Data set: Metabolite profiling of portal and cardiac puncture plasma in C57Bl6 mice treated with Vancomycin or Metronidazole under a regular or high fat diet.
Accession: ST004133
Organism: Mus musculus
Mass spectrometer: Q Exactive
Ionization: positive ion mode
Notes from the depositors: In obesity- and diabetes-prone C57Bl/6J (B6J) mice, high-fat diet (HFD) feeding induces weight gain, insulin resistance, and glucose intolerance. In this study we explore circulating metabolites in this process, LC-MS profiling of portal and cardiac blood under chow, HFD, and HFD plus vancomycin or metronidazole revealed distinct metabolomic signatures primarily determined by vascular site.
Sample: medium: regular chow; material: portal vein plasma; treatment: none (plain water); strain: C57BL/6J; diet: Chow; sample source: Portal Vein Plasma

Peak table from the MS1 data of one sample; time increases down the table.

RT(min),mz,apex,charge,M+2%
6.76,84.505,1.0e6,-,-
6.76,189.639,8.5e5,2,-
6.76,84.617,5.9e5,-,-
6.76,754.531,3.3e5,-,-
6.76,760.666,2.5e5,-,-
6.77,746.562,1.8e6,1,-
6.77,761.651,2.2e5,-,-
6.77,270.216,1.9e5,-,-
6.77,400.339,2.5e6,1,2
6.77,84.507,2.2e6,-,-
6.78,744.584,1.8e6,1,-
6.78,770.054,2.1e5,1,-
6.78,730.532,2.8e6,1,-
6.78,746.599,2.5e6,1,-
6.78,763.590,2.0e6,1,6
6.78,81.616,5.0e5,-,-
6.78,716.553,3.3e5,1,-
6.78,81.393,3.1e5,-,-
6.78,81.391,1.8e5,-,-
6.79,718.568,6.2e5,-,-
6.79,748.575,5.3e5,1,-
6.79,774.556,3.6e5,1,-
6.79,413.798,2.2e5,-,-
6.79,166.085,2.7e6,-,-
6.79,564.355,1.4e6,1,7
6.79,398.323,6.6e5,1,-
6.79,234.097,3.4e5,-,-
6.79,748.608,3.2e5,-,-
6.79,791.593,2.7e5,-,-
6.80,158.091,1.2e6,-,-
6.80,81.617,8.0e5,-,-
6.80,720.547,7.3e5,1,10
6.80,81.615,5.0e5,-,-
6.80,81.728,3.1e5,-,-
6.80,81.727,1.8e5,-,-
6.80,704.515,1.8e5,-,-
6.80,120.080,2.6e6,-,-
6.80,648.375,1.1e6,1,8
6.80,793.610,6.8e5,1,13
6.80,206.091,4.7e5,-,-
